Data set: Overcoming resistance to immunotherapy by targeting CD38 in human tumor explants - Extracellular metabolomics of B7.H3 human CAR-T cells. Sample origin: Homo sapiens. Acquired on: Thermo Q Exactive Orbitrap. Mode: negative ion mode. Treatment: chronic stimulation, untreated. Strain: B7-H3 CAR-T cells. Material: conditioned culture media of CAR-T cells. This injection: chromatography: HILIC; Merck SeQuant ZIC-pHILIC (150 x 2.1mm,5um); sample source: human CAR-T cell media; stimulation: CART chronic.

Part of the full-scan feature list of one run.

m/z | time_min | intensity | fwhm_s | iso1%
232.118 | 5.35 | 3.4e5 | 38 | -
196.028 | 5.37 | 9.1e5 | 37 | -
263.051 | 5.37 | 4.0e5 | 13 | -
140.035 | 5.37 | 3.2e5 | 31 | -
390.130 | 5.37 | 3.0e5 | 26 | -
237.124 | 5.39 | 2.5e6 | 87 | -
216.087 | 5.39 | 1.6e6 | 48 | -
247.045 | 5.39 | 7.4e5 | 47 | -
165.040 | 5.39 | 6.2e5 | 49 | -
288.107 | 5.39 | 5.7e5 | 9 | -
160.061 | 5.39 | 5.2e5 | 38 | -
357.046 | 5.39 | 3.9e5 | 23 | -
236.033 | 5.39 | 3.1e5 | 11 | -
152.035 | 5.39 | 2.9e5 | 18 | -
238.108 | 5.39 | 2.6e5 | 16 | -
91.030 | 5.39 | 2.4e5 | 16 | -
111.008 | 5.41 | 7.3e5 | 16 | -
99.008 | 5.41 | 5.7e5 | 21 | -
171.077 | 5.41 | 4.0e5 | 18 | -
296.100 | 5.41 | 2.9e5 | 16 | -
116.035 | 5.41 | 2.5e5 | 24 | -
269.030 | 5.41 | 2.5e5 | 15 | -
337.073 | 5.41 | 2.4e5 | 13 | -
216.056 | 5.43 | 8.5e5 | 6 | -
247.062 | 5.43 | 7.3e5 | 10 | -
448.162 | 5.43 | 5.2e5 | 14 | -
173.026 | 5.43 | 4.3e5 | 14 | -
190.050 | 5.43 | 4.2e5 | 16 | -
198.113 | 5.43 | 4.1e5 | 18 | -
200.092 | 5.43 | 4.1e5 | 29 | -
321.063 | 5.43 | 3.2e5 | 11 | -
291.052 | 5.43 | 3.1e5 | 6 | -
174.954 | 5.43 | 2.8e5 | 6 | -
302.056 | 5.45 | 2.3e6 | 10 | -
302.068 | 5.45 | 1.2e6 | 13 | 14
130.126 | 5.45 | 1.1e6 | 15 | -
183.006 | 5.45 | 9.3e5 | 10 | -
327.984 | 5.45 | 4.1e5 | 13 | -
207.077 | 5.45 | 3.9e5 | 19 | -
130.074 | 5.45 | 3.5e5 | 22 | -
463.072 | 5.45 | 3.2e5 | 49 | -
256.093 | 5.45 | 2.9e5 | 16 | -
267.034 | 5.45 | 2.9e5 | 10 | -
347.042 | 5.45 | 2.7e5 | 9 | -
329.051 | 5.45 | 2.7e5 | 21 | -
352.088 | 5.45 | 2.6e5 | 9 | -
130.079 | 5.47 | 1.8e6 | 13 | -
328.980 | 5.47 | 1.4e6 | 14 | -
130.070 | 5.47 | 8.8e5 | 11 | -
130.100 | 5.47 | 5.0e5 | 16 | -
278.124 | 5.49 | 1.3e6 | 10 | -
250.007 | 5.49 | 1.2e6 | 11 | -
130.047 | 5.49 | 1.1e6 | 13 | -
137.024 | 5.49 | 5.8e5 | 24 | -
88.040 | 5.49 | 3.5e5 | 36 | -
136.101 | 5.51 | 6.9e5 | 15 | -
170.997 | 5.51 | 4.6e5 | 13 | -
226.075 | 5.51 | 3.8e5 | 10 | -
265.057 | 5.51 | 3.2e5 | 22 | -
218.066 | 5.51 | 2.8e5 | 21 | -
289.155 | 5.51 | 2.7e5 | 19 | -
170.079 | 5.53 | 1.2e6 | 13 | -
283.163 | 5.53 | 1.1e6 | 16 | -
463.035 | 5.53 | 7.0e5 | 29 | -
144.030 | 5.53 | 6.6e5 | 61 | -
162.960 | 5.53 | 4.6e5 | 28 | -
237.061 | 5.53 | 3.6e5 | 13 | -
289.056 | 5.53 | 2.7e5 | 44 | -
139.051 | 5.53 | 2.5e5 | 29 | -
172.957 | 5.55 | 2.8e6 | 19 | -
131.084 | 5.55 | 2.3e6 | 13 | -
263.022 | 5.55 | 2.2e6 | 22 | 12
244.063 | 5.55 | 1.9e6 | 15 | 14
103.015 | 5.55 | 1.9e6 | 11 | -
154.947 | 5.55 | 8.6e5 | 42 | -
232.924 | 5.55 | 8.5e5 | 6 | -
294.178 | 5.55 | 5.7e5 | 228 | -
238.127 | 5.55 | 4.7e5 | 17 | -
80.012 | 5.55 | 4.1e5 | 31 | -
240.028 | 5.55 | 4.0e5 | 21 | -
232.134 | 5.55 | 3.6e5 | 17 | -
183.029 | 5.55 | 3.1e5 | 49 | -
323.156 | 5.55 | 3.1e5 | 14 | -
202.072 | 5.55 | 2.6e5 | 11 | -
276.043 | 5.55 | 2.5e5 | 41 | -
196.097 | 5.55 | 2.5e5 | 30 | -
290.982 | 5.55 | 2.4e5 | 13 | -
298.989 | 5.57 | 1.5e6 | 5 | -
194.905 | 5.57 | 1.0e6 | 83 | -
390.157 | 5.57 | 1.0e6 | 15 | -
158.082 | 5.57 | 7.6e5 | 23 | -
187.032 | 5.57 | 5.9e5 | 7 | -
176.028 | 5.57 | 2.8e5 | 17 | -
130.048 | 5.58 | 1.1e6 | 17 | -
130.072 | 5.58 | 1.1e6 | 9 | -
242.139 | 5.58 | 8.3e5 | 17 | -
230.052 | 5.58 | 2.8e5 | 7 | -
225.087 | 5.58 | 2.5e5 | 37 | -
166.054 | 5.60 | 2.0e6 | 246 | -
198.149 | 5.60 | 1.7e6 | 18 | 15
224.092 | 5.60 | 1.2e6 | 20 | -
130.078 | 5.60 | 4.9e5 | 21 | -
150.023 | 5.60 | 4.2e5 | 41 | -
333.091 | 5.60 | 3.7e5 | 42 | -
174.077 | 5.60 | 2.4e5 | 16 | -
130.127 | 5.62 | 8.0e5 | 7 | -
89.015 | 5.64 | 6.1e5 | 25 | -
258.920 | 5.64 | 5.2e5 | 42 | -
180.103 | 5.64 | 4.5e5 | 19 | -
187.032 | 5.66 | 9.8e5 | 8 | -
156.102 | 5.66 | 7.7e5 | 25 | -
310.096 | 5.66 | 7.2e5 | 32 | -
89.002 | 5.66 | 6.6e5 | 9 | -
228.931 | 5.68 | 3.9e5 | 30 | -
233.083 | 5.70 | 5.8e5 | 26 | -
200.061 | 5.70 | 4.8e5 | 26 | -
201.057 | 5.72 | 1.9e6 | 37 | 10
149.994 | 5.72 | 3.5e5 | 47 | -
221.154 | 5.72 | 3.2e5 | 9 | -
270.061 | 5.72 | 2.5e5 | 5 | -
135.066 | 5.72 | 2.4e5 | 21 | -
257.924 | 5.72 | 2.4e5 | 17 | -
105.019 | 5.72 | 2.4e5 | 24 | -
298.913 | 5.74 | 2.6e5 | 32 | -
171.139 | 5.74 | 2.4e5 | 9 | -
187.060 | 5.78 | 2.4e5 | 10 | -
89.046 | 5.79 | 6.4e5 | 32 | -
187.026 | 5.79 | 3.9e5 | 11 | -
188.048 | 5.81 | 6.2e5 | 11 | -
89.002 | 5.81 | 5.8e5 | 7 | -
187.108 | 5.81 | 3.2e5 | 11 | -
172.018 | 5.83 | 2.5e5 | 15 | -
154.051 | 5.87 | 4.2e5 | 18 | -
281.150 | 5.87 | 3.0e5 | 22 | -
170.079 | 5.89 | 7.3e5 | 15 | -
169.098 | 5.89 | 4.7e5 | 259 | -
122.024 | 5.89 | 3.6e5 | 37 | -
123.902 | 5.91 | 5.2e5 | 15 | -
242.101 | 5.91 | 4.4e5 | 16 | -
88.040 | 5.91 | 2.9e5 | 21 | -
261.078 | 5.93 | 8.8e5 | 16 | -
130.071 | 5.93 | 6.2e5 | 14 | -
232.924 | 5.93 | 6.1e5 | 28 | -
130.104 | 5.93 | 5.6e5 | 18 | -
230.052 | 5.93 | 5.4e5 | 18 | -
130.098 | 5.93 | 4.8e5 | 10 | -
336.898 | 5.93 | 3.5e5 | 22 | -
300.039 | 5.93 | 3.1e5 | 8 | -
231.068 | 5.93 | 2.8e5 | 24 | -
365.967 | 5.93 | 2.4e5 | 17 | -
130.094 | 5.95 | 1.8e6 | 16 | -
366.963 | 5.95 | 9.7e5 | 21 | -
211.008 | 5.95 | 8.8e5 | 49 | -
130.095 | 5.95 | 7.4e5 | 24 | -
198.954 | 5.95 | 4.8e5 | 33 | -
301.019 | 5.95 | 3.4e5 | 30 | -
246.066 | 5.97 | 1.5e6 | 15 | -
130.127 | 5.97 | 1.1e6 | 5 | -
132.094 | 5.97 | 9.7e5 | 16 | -
89.047 | 5.97 | 8.6e5 | 23 | -
231.048 | 5.97 | 8.2e5 | 19 | -
344.975 | 5.97 | 5.3e5 | 22 | -
136.101 | 5.97 | 5.3e5 | 16 | -
148.991 | 5.97 | 4.4e5 | 17 | -
307.056 | 5.97 | 3.7e5 | 17 | -
269.978 | 5.99 | 2.3e6 | 29 | -
178.072 | 5.99 | 9.7e5 | 15 | -
191.019 | 5.99 | 8.1e5 | 46 | -
187.053 | 5.99 | 7.3e5 | 10 | -
272.972 | 5.99 | 6.7e5 | 24 | -
130.103 | 5.99 | 6.5e5 | 19 | -
201.040 | 5.99 | 6.1e5 | 8 | -
290.982 | 5.99 | 5.1e5 | 18 | -
294.993 | 5.99 | 4.4e5 | 25 | -
324.092 | 5.99 | 4.0e5 | 10 | -
240.028 | 5.99 | 3.6e5 | 21 | -
351.019 | 5.99 | 3.6e5 | 11 | -
327.100 | 5.99 | 3.6e5 | 13 | -
248.066 | 5.99 | 3.4e5 | 39 | -
314.982 | 5.99 | 2.9e5 | 8 | -
195.905 | 5.99 | 2.6e5 | 15 | -
119.035 | 5.99 | 2.5e5 | 17 | -
402.072 | 5.99 | 2.5e5 | 14 | -
189.004 | 5.99 | 2.5e5 | 16 | -
245.066 | 5.99 | 2.4e5 | 14 | -
271.974 | 6.01 | 9.2e5 | 17 | 22
275.040 | 6.01 | 7.3e5 | 16 | -
128.071 | 6.01 | 5.9e5 | 49 | -
267.073 | 6.01 | 5.6e5 | 16 | -
243.066 | 6.01 | 5.3e5 | 16 | -
161.009 | 6.01 | 4.5e5 | 19 | -
255.014 | 6.01 | 2.9e5 | 7 | -
409.025 | 6.01 | 2.9e5 | 13 | -
273.061 | 6.01 | 2.8e5 | 11 | -
287.989 | 6.02 | 1.2e6 | 24 | -
130.047 | 6.02 | 1.0e6 | 15 | -
403.068 | 6.02 | 9.2e5 | 21 | -
237.004 | 6.02 | 6.8e5 | 15 | -
367.068 | 6.02 | 6.4e5 | 14 | -
269.050 | 6.02 | 4.7e5 | 10 | -
